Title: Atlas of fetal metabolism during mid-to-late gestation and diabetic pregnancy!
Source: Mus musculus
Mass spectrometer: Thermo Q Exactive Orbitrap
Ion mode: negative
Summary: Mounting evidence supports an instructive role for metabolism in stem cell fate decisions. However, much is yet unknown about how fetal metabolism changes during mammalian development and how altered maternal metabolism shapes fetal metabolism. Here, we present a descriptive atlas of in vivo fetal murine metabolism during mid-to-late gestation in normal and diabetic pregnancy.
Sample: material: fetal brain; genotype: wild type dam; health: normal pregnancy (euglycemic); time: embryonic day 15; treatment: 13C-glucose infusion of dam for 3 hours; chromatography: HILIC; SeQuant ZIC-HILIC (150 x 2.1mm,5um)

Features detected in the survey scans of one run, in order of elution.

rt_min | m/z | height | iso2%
9.14 | 263.0364 | 5.9e4 | -
9.14 | 176.9597 | 5.3e4 | -
9.14 | 653.8400 | 4.9e4 | -
9.14 | 412.8688 | 4.8e4 | -
9.14 | 361.0120 | 4.5e4 | -
9.14 | 330.8787 | 4.5e4 | -
9.14 | 502.0289 | 3.9e4 | -
9.14 | 630.8166 | 3.5e4 | -
9.14 | 311.1679 | 3.3e4 | -
9.14 | 409.1447 | 2.3e4 | -
9.14 | 305.9942 | 2.3e4 | -
9.14 | 182.9278 | 2.1e4 | -
9.20 | 71.0124 | 2.2e5 | -
9.20 | 276.0243 | 1.6e5 | -
9.20 | 510.8592 | 1.6e5 | -
9.20 | 231.9936 | 1.5e5 | -
9.20 | 543.0286 | 1.4e5 | -
9.20 | 265.0421 | 1.2e5 | -
9.20 | 560.1388 | 1.1e5 | -
9.20 | 308.0569 | 1.1e5 | -
9.20 | 118.0123 | 1.1e5 | -
9.20 | 232.9971 | 1.0e5 | -
9.20 | 364.9435 | 9.7e4 | -
9.20 | 738.9822 | 9.7e4 | -
9.20 | 274.0248 | 8.2e4 | -
9.20 | 396.9907 | 7.8e4 | -
9.20 | 641.0054 | 7.0e4 | -
9.20 | 336.9529 | 6.4e4 | -
9.20 | 237.9800 | 6.1e4 | -
9.20 | 72.9916 | 5.6e4 | -
9.20 | 182.9961 | 5.1e4 | -
9.20 | 72.0158 | 4.5e4 | -
9.20 | 225.9841 | 3.0e4 | -
9.20 | 308.9914 | 2.4e4 | -
9.25 | 269.9773 | 1.5e5 | -
9.25 | 135.0367 | 1.3e5 | -
9.25 | 133.9746 | 1.2e5 | -
9.25 | 262.0320 | 1.2e5 | -
9.25 | 349.0209 | 1.0e5 | -
9.25 | 484.9853 | 8.8e4 | -
